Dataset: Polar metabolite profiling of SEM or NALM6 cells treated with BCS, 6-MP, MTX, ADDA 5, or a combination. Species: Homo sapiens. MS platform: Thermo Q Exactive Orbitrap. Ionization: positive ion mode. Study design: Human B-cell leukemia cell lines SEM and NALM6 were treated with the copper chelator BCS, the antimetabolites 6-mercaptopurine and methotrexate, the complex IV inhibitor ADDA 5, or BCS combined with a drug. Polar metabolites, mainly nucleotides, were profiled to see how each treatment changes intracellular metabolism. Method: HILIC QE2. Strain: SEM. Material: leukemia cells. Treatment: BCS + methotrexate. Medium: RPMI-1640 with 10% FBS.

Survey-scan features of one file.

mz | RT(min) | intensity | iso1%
85.079 | 1.25 | 2.5e5 | -
133.061 | 1.25 | 1.6e5 | -
100.051 | 1.30 | 4.1e5 | -
174.090 | 1.30 | 1.9e5 | -
182.190 | 1.32 | 1.9e5 | -
249.145 | 1.35 | 5.3e5 | -
272.161 | 1.35 | 3.6e5 | -
216.124 | 1.35 | 3.5e5 | -
193.128 | 1.35 | 2.9e5 | -
270.146 | 1.35 | 2.7e5 | -
274.141 | 1.35 | 2.6e5 | -
258.146 | 1.35 | 2.6e5 | -
166.117 | 1.35 | 2.5e5 | -
259.130 | 1.35 | 2.4e5 | -
286.141 | 1.35 | 1.8e5 | -
214.109 | 1.35 | 1.8e5 | -
260.161 | 1.35 | 1.7e5 | -
94.053 | 1.37 | 2.1e5 | -
108.068 | 1.37 | 1.6e5 | -
154.990 | 1.40 | 7.5e5 | -
87.055 | 1.42 | 1.3e6 | -
115.087 | 1.42 | 1.3e6 | -
118.086 | 1.42 | 1.3e6 | -
100.087 | 1.42 | 1.2e6 | -
130.098 | 1.42 | 1.0e6 | -
86.084 | 1.42 | 6.7e5 | -
144.077 | 1.42 | 6.2e5 | -
72.068 | 1.42 | 6.1e5 | -
114.103 | 1.42 | 6.0e5 | -
75.055 | 1.42 | 4.6e5 | -
98.068 | 1.42 | 4.0e5 | -
105.045 | 1.42 | 2.9e5 | -
238.130 | 1.42 | 2.6e5 | -
154.081 | 1.42 | 2.3e5 | -
288.156 | 1.42 | 2.2e5 | -
160.108 | 1.42 | 2.0e5 | -
251.161 | 1.42 | 1.8e5 | -
143.093 | 1.42 | 1.8e5 | -
181.145 | 1.42 | 1.6e5 | -
158.129 | 1.42 | 1.6e5 | -
99.079 | 1.45 | 1.6e6 | -
115.050 | 1.45 | 1.3e6 | -
119.082 | 1.45 | 1.1e6 | -
99.092 | 1.45 | 8.3e5 | -
206.140 | 1.45 | 6.5e5 | -
198.185 | 1.45 | 1.6e5 | -
197.123 | 1.45 | 1.5e5 | -
120.066 | 1.53 | 5.3e5 | -
107.060 | 1.58 | 1.7e6 | -
145.097 | 1.63 | 2.0e5 | -
104.090 | 1.63 | 1.7e5 | -
208.119 | 1.65 | 9.5e5 | -
249.146 | 1.65 | 3.4e5 | -
208.156 | 1.65 | 2.4e5 | -
173.082 | 1.65 | 2.4e5 | -
167.112 | 1.65 | 2.4e5 | -
265.141 | 1.65 | 2.2e5 | -
212.151 | 1.65 | 1.6e5 | -
130.050 | 1.65 | 1.6e5 | -
178.123 | 1.68 | 1.1e6 | -
253.104 | 1.68 | 5.7e5 | -
377.166 | 1.68 | 2.6e5 | -
133.063 | 1.68 | 1.7e5 | -
123.040 | 1.68 | 1.6e5 | -
76.039 | 1.75 | 1.6e6 | -
99.079 | 1.75 | 1.4e6 | -
124.051 | 1.75 | 1.3e6 | -
98.048 | 1.75 | 8.7e5 | -
99.092 | 1.75 | 7.0e5 | -
99.068 | 1.75 | 4.5e5 | -
164.082 | 1.75 | 4.3e5 | -
222.098 | 1.75 | 3.4e5 | -
250.130 | 1.75 | 2.9e5 | -
166.061 | 1.75 | 2.9e5 | -
139.050 | 1.75 | 2.6e5 | -
285.094 | 1.75 | 2.6e5 | -
204.088 | 1.75 | 2.1e5 | -
154.050 | 1.75 | 2.1e5 | -
198.087 | 1.75 | 2.1e5 | -
180.113 | 1.75 | 2.0e5 | -
135.055 | 1.75 | 1.9e5 | -
814.630 | 1.78 | 1.9e6 | 38
838.628 | 1.78 | 1.8e6 | 52
84.509 | 1.78 | 1.8e6 | -
792.588 | 1.78 | 1.8e6 | 47
744.553 | 1.78 | 1.7e6 | 45
854.567 | 1.78 | 1.7e6 | 67
772.583 | 1.78 | 1.7e6 | 56
885.366 | 1.78 | 1.6e6 | -
100.063 | 1.78 | 1.6e6 | -
101.035 | 1.78 | 1.5e6 | -
750.540 | 1.78 | 1.3e6 | 39
887.563 | 1.78 | 1.1e6 | -
918.371 | 1.78 | 1.1e6 | -
794.567 | 1.78 | 1.1e6 | 46
772.619 | 1.78 | 1.1e6 | 61
796.582 | 1.78 | 1.0e6 | 48
663.453 | 1.78 | 1.0e6 | 42
774.634 | 1.78 | 9.8e5 | -
812.545 | 1.78 | 9.3e5 | 49
838.557 | 1.78 | 9.0e5 | -
780.588 | 1.78 | 8.6e5 | -
538.520 | 1.78 | 8.4e5 | -
902.574 | 1.78 | 8.4e5 | 53
762.528 | 1.78 | 8.2e5 | -
840.572 | 1.78 | 8.1e5 | -
700.571 | 1.78 | 7.6e5 | -
836.543 | 1.78 | 6.9e5 | 66
680.478 | 1.78 | 6.1e5 | -
778.573 | 1.78 | 6.1e5 | -
800.614 | 1.78 | 5.3e5 | -
87.623 | 1.78 | 5.2e5 | -
84.507 | 1.78 | 5.1e5 | -
654.331 | 1.78 | 5.0e5 | -
520.509 | 1.78 | 4.6e5 | -
577.518 | 1.78 | 4.4e5 | -
818.604 | 1.78 | 4.2e5 | -
789.546 | 1.78 | 3.9e5 | -
87.398 | 1.78 | 3.6e5 | -
98.068 | 1.78 | 3.0e5 | -
124.123 | 1.78 | 3.0e5 | -
742.536 | 1.78 | 2.8e5 | -
881.590 | 1.78 | 2.4e5 | -
150.027 | 1.78 | 2.4e5 | -
89.841 | 1.78 | 2.4e5 | -
135.079 | 1.78 | 2.3e5 | -
886.554 | 1.78 | 1.9e5 | -
744.589 | 1.80 | 1.6e6 | -
720.587 | 1.80 | 1.1e6 | -
860.612 | 1.80 | 9.8e5 | 53
748.614 | 1.80 | 7.3e5 | -
820.619 | 1.80 | 6.5e5 | -
740.521 | 1.80 | 6.0e5 | 48
814.557 | 1.80 | 5.3e5 | -
798.596 | 1.80 | 5.2e5 | -
719.540 | 1.80 | 4.2e5 | -
190.050 | 1.80 | 3.2e5 | -
149.071 | 1.80 | 2.2e5 | -
233.151 | 1.82 | 4.8e5 | -
154.117 | 1.85 | 2.4e5 | -
218.140 | 1.85 | 2.3e5 | -
167.112 | 1.85 | 2.1e5 | -
191.112 | 1.85 | 1.6e5 | -
747.608 | 1.87 | 1.8e6 | -
756.551 | 1.87 | 1.7e6 | 48
119.082 | 1.87 | 1.4e6 | -
781.555 | 1.87 | 1.2e6 | -
369.351 | 1.87 | 9.3e5 | 29
81.394 | 1.87 | 7.3e5 | -
716.558 | 1.87 | 7.2e5 | -
399.250 | 1.87 | 6.1e5 | -
692.557 | 1.87 | 6.0e5 | -
720.551 | 1.87 | 5.6e5 | -
771.569 | 1.87 | 3.4e5 | -
702.562 | 1.87 | 3.3e5 | -
650.438 | 1.87 | 2.4e5 | -
102.091 | 1.87 | 1.7e5 | -
115.050 | 1.90 | 1.5e6 | -
107.060 | 1.90 | 1.4e6 | -
475.087 | 1.90 | 1.2e6 | -
441.126 | 1.90 | 1.1e6 | 35
470.068 | 1.90 | 1.0e6 | -
704.523 | 1.90 | 1.0e6 | -
100.087 | 1.90 | 8.6e5 | -
718.537 | 1.90 | 8.6e5 | -
813.681 | 1.90 | 7.1e5 | -
406.999 | 1.90 | 4.9e5 | -
118.065 | 1.90 | 4.8e5 | -
102.074 | 1.90 | 4.3e5 | -
721.592 | 1.90 | 4.2e5 | -
446.992 | 1.90 | 4.1e5 | -
776.578 | 1.90 | 3.6e5 | -
237.112 | 1.90 | 3.4e5 | -
477.084 | 1.90 | 3.0e5 | -
466.175 | 1.90 | 2.7e5 | -
312.101 | 1.90 | 2.5e5 | -
243.135 | 1.92 | 4.3e5 | -
170.096 | 1.92 | 2.3e5 | -
261.146 | 1.92 | 2.2e5 | -
245.114 | 1.92 | 2.0e5 | -
295.190 | 1.95 | 2.3e5 | -
186.087 | 1.95 | 1.7e5 | -
315.122 | 1.97 | 7.6e5 | -
332.149 | 1.97 | 5.3e5 | -
239.128 | 2.00 | 1.2e6 | -
243.183 | 2.00 | 5.3e5 | 33
327.008 | 2.00 | 3.9e5 | -
718.573 | 2.02 | 1.7e6 | 57
86.079 | 2.02 | 1.6e6 | -
124.092 | 2.02 | 1.5e6 | -
82.053 | 2.02 | 1.5e6 | -
836.613 | 2.02 | 1.4e6 | 61
724.526 | 2.02 | 1.3e6 | -
434.312 | 2.02 | 1.2e6 | -
772.583 | 2.02 | 1.1e6 | -
707.540 | 2.02 | 1.0e6 | -
163.075 | 2.02 | 9.8e5 | -
774.598 | 2.02 | 9.3e5 | -
862.624 | 2.02 | 8.8e5 | 53
705.581 | 2.02 | 8.7e5 | -
